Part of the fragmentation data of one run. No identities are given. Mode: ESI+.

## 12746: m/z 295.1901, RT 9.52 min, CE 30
60.1638[752]|61.8756[736]|62.6219[859]|72.0664[826]|94.4313[861]|113.5068[879]|126.4005[999]|237.0360[855]

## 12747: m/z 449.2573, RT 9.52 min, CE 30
64.9796[910]|118.4875[999]|269.0740[981]

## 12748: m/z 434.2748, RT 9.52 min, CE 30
66.9520[814]|71.9887[836]|72.9588[999]|144.0751[968]|155.1490[917]|163.1374[947]|187.9009[937]

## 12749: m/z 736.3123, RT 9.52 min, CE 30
117.8612[780]|169.4205[773]|198.2959[784]|669.6521[999]

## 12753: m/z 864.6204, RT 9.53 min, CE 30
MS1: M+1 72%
184.0732[999]|806.5728[64]

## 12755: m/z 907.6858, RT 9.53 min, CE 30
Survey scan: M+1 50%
97.9316[200]|184.0735[999]|191.3589[255]

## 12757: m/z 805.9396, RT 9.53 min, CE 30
184.0733[999]

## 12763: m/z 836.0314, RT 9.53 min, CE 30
184.0736[999]|229.1128[229]|358.6657[226]|491.4153[195]|504.3468[545]|524.3182[479]|739.5332[222]

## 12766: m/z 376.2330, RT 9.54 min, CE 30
75.9510[854]|126.1149[715]|192.8342[838]|235.9212[999]|258.0937[965]|369.9697[996]

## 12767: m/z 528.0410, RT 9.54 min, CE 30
61.4952[710]|67.8918[871]|101.3288[999]|184.6741[842]

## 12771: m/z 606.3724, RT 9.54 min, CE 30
79.2167[849]|131.5081[863]|148.4477[965]|300.0870[999]

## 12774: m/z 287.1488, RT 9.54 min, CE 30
55.2620[999]|61.7450[971]|65.3313[906]|158.2115[966]

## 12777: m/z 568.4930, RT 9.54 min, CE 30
76.0394[999]|93.8992[340]|158.9995[347]|326.2711[786]|425.3110[382]

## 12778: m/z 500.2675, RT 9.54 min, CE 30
67.5530[944]|69.9000[774]|135.6692[999]|193.7700[895]|405.3316[942]

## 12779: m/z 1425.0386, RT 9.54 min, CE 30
171.0545[946]|577.9348[999]|594.5736[919]|1246.8319[946]

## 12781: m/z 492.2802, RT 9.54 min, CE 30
57.5739[767]|65.4985[802]|72.0331[863]|124.4394[999]

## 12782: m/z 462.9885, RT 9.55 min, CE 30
68.0498[768]|82.0226[999]|181.0387[719]

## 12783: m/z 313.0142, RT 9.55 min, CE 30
51.6979[925]|57.6022[934]|58.5264[861]|66.5454[869]|143.1092[943]|185.9026[972]|256.5801[999]

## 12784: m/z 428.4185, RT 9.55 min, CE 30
85.1069[946]|125.1667[854]|178.9023[841]|378.0981[999]

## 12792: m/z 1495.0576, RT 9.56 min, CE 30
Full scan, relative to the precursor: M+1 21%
184.0732[999]|185.0765[47]|806.5687[39]|807.5601[48]

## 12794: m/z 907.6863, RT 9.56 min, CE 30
184.0733[999]|387.3752[232]|388.6527[211]|633.2032[249]

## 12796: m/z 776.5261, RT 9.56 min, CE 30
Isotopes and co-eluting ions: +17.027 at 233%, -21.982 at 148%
95.0857[312]|206.0192[264]|225.9230[247]|253.7355[273]|351.2899[617]|468.4904[289]|635.5037[999]

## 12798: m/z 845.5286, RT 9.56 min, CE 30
162.9561[999]|184.0741[823]|474.5010[516]|678.7432[568]|786.4522[672]

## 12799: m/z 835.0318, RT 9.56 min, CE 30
125.0001[55]|184.0730[999]|185.0771[183]|186.0797[48]|363.9854[48]|421.4494[45]|439.4001[46]|504.3466[138]|524.3163[138]|525.3191[73]

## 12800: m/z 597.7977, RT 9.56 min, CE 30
77.9275[790]|134.9622[999]|241.2825[905]|422.8367[880]|556.0201[939]

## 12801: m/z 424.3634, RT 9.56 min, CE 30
77.3406[958]|93.7976[867]|103.6910[999]

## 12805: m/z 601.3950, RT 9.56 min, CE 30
102.0061[851]|141.1366[877]|285.9000[999]|423.8893[906]

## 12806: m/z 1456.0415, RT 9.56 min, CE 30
173.4174[30]|184.0730[999]|185.7041[30]|806.5744[114]

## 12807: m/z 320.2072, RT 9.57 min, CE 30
102.9693[695]|135.0064[999]|140.9533[703]|270.8286[666]|295.8548[739]

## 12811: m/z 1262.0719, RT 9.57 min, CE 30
163.9180[762]|170.5173[876]|188.4630[859]|604.7163[999]

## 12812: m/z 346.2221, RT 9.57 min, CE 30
60.3229[999]|72.5727[881]|73.7149[958]|146.4676[988]

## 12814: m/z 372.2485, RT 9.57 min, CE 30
71.0135[984]|92.0032[999]|101.0860[844]|222.2747[888]

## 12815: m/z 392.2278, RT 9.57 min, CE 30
103.1094[153]|149.0232[999]|150.0271[564]|219.1138[165]

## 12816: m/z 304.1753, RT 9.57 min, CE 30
65.8253[947]|65.9282[847]|70.9830[888]|91.2281[765]|102.9854[999]

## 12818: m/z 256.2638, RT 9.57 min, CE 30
68.6671[250]|256.2646[999]

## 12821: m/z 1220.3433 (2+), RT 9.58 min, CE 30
167.8220[33]|184.0732[999]|504.3459[68]|524.3151[140]|525.3186[42]|645.4857[265]|646.4874[128]|769.4807[162]|770.4819[67]|806.5774[142]|807.5766[65]|828.5507[218]|829.5602[134]|1348.9823[37]

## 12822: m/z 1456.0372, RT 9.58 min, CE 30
184.0732[999]|185.0766[78]|194.1396[34]|221.2541[34]|428.0912[35]|807.5795[57]|1141.7321[37]|1392.0593[34]

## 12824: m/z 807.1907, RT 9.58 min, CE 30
86.0963[32]|184.0734[999]|185.0766[42]

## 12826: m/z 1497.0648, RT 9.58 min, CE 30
167.8795[40]|184.0732[999]|185.0768[142]|186.0790[57]|190.9096[43]|640.9899[49]|659.1646[48]

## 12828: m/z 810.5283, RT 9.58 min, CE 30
86.0962[51]|184.0731[999]|185.0766[394]|186.0776[318]|187.0811[68]

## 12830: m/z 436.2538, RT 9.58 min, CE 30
51.4201[746]|70.7769[828]|77.3552[690]|88.3105[819]|91.3391[685]|105.5855[691]|114.4269[689]|149.0230[999]|154.2731[645]|213.5422[658]|215.4508[685]|296.3668[744]|345.2264[693]

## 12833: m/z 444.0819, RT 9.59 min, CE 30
59.0224[954]|198.0911[999]|249.9384[985]|311.0368[911]

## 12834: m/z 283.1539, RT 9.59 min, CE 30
139.4506[999]|262.1726[873]

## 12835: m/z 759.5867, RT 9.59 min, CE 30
184.0732[999]|185.0766[333]|186.0773[215]|202.9830[35]|570.5451[113]

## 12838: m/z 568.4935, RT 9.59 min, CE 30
71.9834[365]|76.0394[999]|523.0320[380]

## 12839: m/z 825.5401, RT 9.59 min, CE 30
124.0043[277]|184.0740[701]|202.1067[334]|212.1743[245]|504.3424[675]|524.3141[999]|624.9331[280]

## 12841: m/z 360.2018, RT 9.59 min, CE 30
53.1331[827]|54.1575[885]|68.9740[929]|69.4814[999]|129.7079[928]|181.7715[847]

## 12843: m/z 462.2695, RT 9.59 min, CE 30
53.3264[830]|66.4896[814]|75.2440[834]|176.8753[827]|186.8594[816]|333.5189[999]|352.8185[837]

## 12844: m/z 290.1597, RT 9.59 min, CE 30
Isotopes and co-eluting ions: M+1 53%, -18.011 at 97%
169.0860[999]|175.5183[420]|186.6774[415]

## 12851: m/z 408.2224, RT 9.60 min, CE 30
174.9227[961]|190.8046[999]

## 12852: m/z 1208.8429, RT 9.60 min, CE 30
146.9823[121]|149.9562[62]|175.0970[72]|184.0729[999]|221.0859[54]|524.3093[90]|621.4839[81]|645.4849[279]|646.4888[68]|732.8901[74]|769.4827[84]|828.5541[102]

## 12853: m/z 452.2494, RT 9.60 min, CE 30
54.9435[738]|133.0865[999]|159.8068[734]|377.8481[747]

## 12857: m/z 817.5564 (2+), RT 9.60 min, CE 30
184.0524[50]|184.0732[999]|504.3513[47]|524.3136[55]|612.4991[33]|634.4865[120]|635.4937[33]|645.4863[153]|646.4949[73]|758.4805[58]|769.4780[72]|770.4817[36]|806.5879[35]|817.5560[48]|828.5549[70]|829.5554[39]

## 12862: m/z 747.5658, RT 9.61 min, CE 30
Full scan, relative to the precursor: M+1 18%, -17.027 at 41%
184.0731[999]|185.0766[290]|186.0778[243]|187.0824[35]

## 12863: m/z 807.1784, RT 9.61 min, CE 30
86.0963[33]|184.0733[999]|185.0766[42]

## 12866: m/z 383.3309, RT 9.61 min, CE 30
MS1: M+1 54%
51.6658[395]|64.0793[505]|105.1601[492]|129.6707[445]|383.3322[999]

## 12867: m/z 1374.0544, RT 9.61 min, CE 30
168.5013[894]|776.6266[887]|986.1143[999]

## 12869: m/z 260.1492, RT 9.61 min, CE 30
52.8704[814]|91.4925[999]|147.1210[784]|232.5217[880]

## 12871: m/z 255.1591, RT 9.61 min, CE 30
60.2704[999]|82.0196[972]|201.0804[875]

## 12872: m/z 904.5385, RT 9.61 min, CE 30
220.5346[771]|623.4985[854]|844.5139[999]

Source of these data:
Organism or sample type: Caenorhabditis elegans
Acquired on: Thermo Orbitrap ID-X Tribrid
Study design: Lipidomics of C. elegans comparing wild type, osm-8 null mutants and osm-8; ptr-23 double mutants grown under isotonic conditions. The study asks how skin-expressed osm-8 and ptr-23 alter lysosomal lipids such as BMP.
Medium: NGM plates with OP50, 51 mM NaCl
Genotype: wild type
Material: whole worms (day 1 adults)
Time: day 1 adult
Method: positive mode lipidomics, C18
Study: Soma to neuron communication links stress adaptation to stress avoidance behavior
